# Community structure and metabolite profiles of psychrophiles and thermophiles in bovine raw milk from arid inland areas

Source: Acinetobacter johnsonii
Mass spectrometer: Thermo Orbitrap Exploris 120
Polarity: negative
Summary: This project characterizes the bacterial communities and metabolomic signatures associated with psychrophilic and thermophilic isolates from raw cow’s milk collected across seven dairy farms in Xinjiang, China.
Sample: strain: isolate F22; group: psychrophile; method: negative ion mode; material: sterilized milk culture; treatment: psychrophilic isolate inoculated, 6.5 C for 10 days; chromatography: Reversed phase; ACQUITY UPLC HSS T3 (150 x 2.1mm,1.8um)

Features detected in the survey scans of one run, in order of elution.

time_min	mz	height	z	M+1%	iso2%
0.77	163.9124	9.8e3	-	-	-
0.77	229.9203	9.6e3	-	-	-
0.77	313.9318	6.9e4	1	16	-
0.77	162.9142	3.5e4	-	-	-
0.77	701.1934	2.2e4	-	-	-
0.77	863.2461	1.9e4	-	-	-
0.77	136.8992	1.7e4	-	-	-
0.77	201.9067	1.5e4	-	-	-
0.77	241.0474	1.3e4	-	-	-
0.78	421.0360	9.6e4	1	13	100
0.78	455.0724	4.4e4	-	-	-
0.78	437.0981	2.1e4	-	-	-
0.78	621.0997	2.0e4	-	-	-
0.78	508.0802	1.8e4	-	-	-
0.78	232.0105	1.5e4	-	-	-
0.78	349.0017	1.4e4	-	-	-
0.78	110.9761	1.0e5	-	-	-
0.78	192.9594	4.7e4	-	-	-
0.78	483.1038	3.7e4	-	-	-
0.78	711.2225	2.9e4	1	38	-
0.78	462.0654	2.6e4	-	-	-
0.78	236.9539	2.0e4	-	-	-
0.78	873.2754	1.9e4	-	-	-
0.78	237.9508	1.8e4	-	-	-
0.78	236.9614	1.4e4	-	-	-
0.78	615.1471	1.3e4	-	-	-
0.78	513.1145	9.9e3	-	-	-
0.79	539.1400	1.1e5	1	21	30
0.79	126.9053	6.4e4	-	-	-
0.79	477.0123	5.3e4	1	22	44
0.79	491.1382	4.0e4	-	-	-
0.79	881.2575	1.7e4	-	-	-
0.79	435.0449	1.5e4	-	-	-
0.79	781.2020	1.2e4	-	-	-
0.79	256.9200	1.0e4	-	-	-
0.79	746.2236	7.0e4	1	27	-
0.79	439.0867	4.0e4	-	-	-
0.79	184.0619	3.7e4	-	-	-
0.79	191.9468	3.5e4	-	-	-
0.79	503.1631	2.6e4	-	-	-
0.79	474.1477	2.1e4	-	-	-
0.79	466.1243	2.0e4	-	-	-
0.79	482.0834	2.0e4	-	-	-
0.79	479.1090	2.0e4	-	-	-
0.79	464.1191	1.4e4	-	-	-
0.79	381.0888	1.4e4	-	-	-
0.79	174.0776	1.1e4	-	-	-
0.80	549.1690	1.5e5	1	22	-
0.80	431.1051	6.7e4	1	16	-
0.80	329.0846	5.7e4	-	-	-
0.80	175.9691	1.6e4	-	-	-
0.80	172.0620	1.4e4	-	-	-
0.80	507.0445	1.3e4	-	-	-
0.80	582.9896	1.1e4	-	-	-
0.80	378.0749	9.6e3	-	-	-
0.80	242.0524	7.6e4	-	-	-
0.80	527.1303	7.3e4	1	20	-
0.80	683.2276	5.5e4	1	30	-
0.80	455.0899	5.3e4	1	29	-
0.80	517.0737	4.7e4	1	25	-
0.80	116.0721	4.2e4	-	-	-
0.80	729.2343	3.4e4	-	-	-
0.80	226.8309	2.7e4	-	-	-
0.80	445.0752	2.2e4	-	-	-
0.80	104.0357	1.7e4	-	-	-
0.80	493.1244	1.6e4	-	-	-
0.80	352.1370	1.5e4	-	-	-
0.80	374.0949	1.3e4	-	-	-
0.80	226.0654	1.2e4	-	-	-
0.80	495.1036	1.2e4	-	-	-
0.80	456.1076	1.2e4	-	-	-
0.80	151.0616	1.2e4	-	-	-
0.80	272.0632	1.1e4	-	-	-
0.80	136.9918	9.5e3	-	-	-
0.81	441.0352	1.7e5	1	24	11
0.81	101.0248	1.3e5	1	7	-
0.81	171.0667	6.8e4	-	-	-
0.81	457.0514	4.2e4	1	19	-
0.81	318.0587	2.8e4	-	-	-
0.81	181.0723	2.8e4	-	-	-
0.81	302.0655	1.7e4	-	-	-
0.81	535.0292	1.7e4	-	-	-
0.81	533.1741	1.5e4	-	-	-
0.81	402.0901	1.2e4	-	-	-
0.81	114.0565	1.2e4	-	-	-
0.81	311.2236	1.1e4	-	-	-
0.81	199.0981	1.0e4	-	-	-
0.81	272.9715	1.1e5	1	15	-
0.81	185.0131	6.9e4	-	-	-
0.81	255.0629	6.3e4	-	-	-
0.81	158.0827	5.2e4	-	-	-
0.81	283.0790	4.2e4	-	-	-
0.81	471.0678	2.7e4	-	-	-
0.81	353.1096	2.4e4	-	-	-
0.81	409.0844	2.3e4	-	-	-
0.81	336.7968	1.9e4	-	-	-
0.81	313.0939	1.9e4	-	-	-
0.81	312.0952	1.9e4	-	-	-
0.81	300.8711	1.4e4	-	-	-
0.81	315.0217	1.3e4	-	-	-
0.81	446.1529	1.2e4	-	-	-
0.81	414.9246	1.1e4	-	-	-
0.81	295.8319	1.1e4	-	-	-
0.81	258.0475	1.0e4	-	-	-
0.81	470.1525	1.0e4	-	-	-
0.81	126.0200	9.7e3	-	-	-
0.82	215.0334	1.0e5	1	7	34
0.82	114.9345	4.9e4	-	-	-
0.82	278.9822	4.5e4	1	12	-
0.82	543.1584	3.2e4	-	-	-
0.82	300.9665	2.3e4	-	-	-
0.82	266.0890	1.6e4	-	-	-
0.82	154.9478	1.2e4	-	-	-
0.82	474.8915	1.1e4	-	-	-
0.82	290.9821	1.1e4	-	-	-
0.82	397.7640	1.1e4	-	-	-
0.82	424.9890	9.7e3	-	-	-
0.82	208.9352	1.2e5	-	-	-
0.82	117.9291	1.1e5	1	11	-
0.82	174.0493	1.0e5	-	-	-
0.82	347.0116	6.2e4	1	17	-
0.82	111.0204	6.1e4	-	-	-
0.82	273.8919	5.7e4	-	-	-
0.82	210.9322	5.1e4	-	-	-
0.82	131.0354	3.3e4	-	-	-
0.82	256.0598	3.1e4	-	-	-
0.82	338.7959	3.1e4	-	-	-
0.82	288.9373	2.4e4	-	-	-
0.82	286.9127	2.3e4	-	-	-
0.82	400.7635	1.8e4	-	-	-
0.82	274.8906	1.5e4	-	-	-
0.82	232.9252	1.4e4	-	-	-
0.82	209.9347	1.3e4	-	-	-
0.82	258.0569	1.3e4	-	-	-
0.82	173.0556	1.3e4	-	-	-
0.82	523.0634	1.2e4	-	-	-
0.82	304.9150	1.2e4	-	-	-
0.82	258.0082	1.2e4	-	-	-
0.82	398.7630	1.2e4	-	-	-
0.82	315.8949	1.1e4	-	-	-
0.82	384.0253	1.1e4	-	-	-
0.82	428.8385	1.1e4	-	-	-
0.82	231.0284	1.1e4	-	-	-
0.82	198.0050	1.0e4	-	-	-
0.82	356.0194	1.0e4	-	-	-
0.82	373.0082	9.5e3	-	-	-
0.83	273.8837	1.6e5	-	-	-
0.83	240.8715	1.1e5	-	-	-
0.83	172.9586	8.2e4	-	-	-
0.83	238.8707	8.0e4	-	-	-
0.83	237.8718	7.2e4	-	-	-
0.83	455.1042	7.1e4	-	-	-
0.83	350.8613	7.0e4	1	28	-
0.83	234.8728	7.0e4	-	-	-
0.83	274.8812	6.3e4	-	-	-
0.83	316.8910	5.9e4	1	21	-
0.83	143.9160	5.9e4	-	-	-
0.83	216.8544	5.4e4	-	-	-
0.83	242.8737	4.7e4	-	-	-
0.83	239.8721	4.4e4	-	-	-
0.83	236.8711	4.3e4	-	-	-
0.83	270.8896	4.2e4	-	-	-
0.83	198.9547	3.9e4	-	-	-
0.83	294.8319	2.9e4	-	-	-
0.83	118.9273	2.8e4	-	-	-
0.83	176.8953	2.8e4	-	-	-
0.83	193.9115	2.0e4	-	-	-
0.83	155.0103	1.7e4	-	-	-
0.83	268.9434	1.4e4	-	-	-
0.83	111.0455	1.3e4	-	-	-
0.83	156.8952	9.6e3	-	-	-
0.83	190.9659	1.6e5	-	-	-
0.83	173.9630	9.2e4	-	-	-
0.83	218.9639	2.2e4	-	-	-
0.83	214.9499	1.9e4	-	-	-
0.83	238.9134	1.7e4	-	-	-
0.83	191.9658	1.6e4	-	-	-
0.83	318.8492	1.6e4	-	-	-
0.83	276.9324	1.1e4	-	-	-
0.84	523.0926	2.1e4	-	-	-
0.84	132.9239	1.4e4	-	-	-
0.84	146.9664	3.0e4	-	-	-
0.84	129.9762	2.0e4	-	-	-
0.84	102.9572	1.7e4	-	-	-
0.84	241.0337	1.6e4	-	-	-
0.85	343.1041	1.4e4	-	-	-
0.85	514.8970	1.0e4	-	-	-
0.85	170.9852	2.8e4	-	-	-
0.86	283.0391	1.4e4	-	-	-
0.87	137.0361	1.6e5	1	8	-
0.87	219.0762	6.1e4	-	-	-
0.87	218.0558	1.2e4	-	-	-
0.87	183.0668	1.0e4	-	-	-
0.87	247.1077	1.5e5	-	-	-
0.87	220.0726	1.3e5	-	-	-
0.87	466.0295	3.8e4	2	30	-
0.87	270.0574	3.3e4	-	-	-
0.87	186.1141	3.3e4	-	-	-
0.87	192.0415	3.1e4	-	-	-
0.87	128.9919	2.9e4	-	-	-
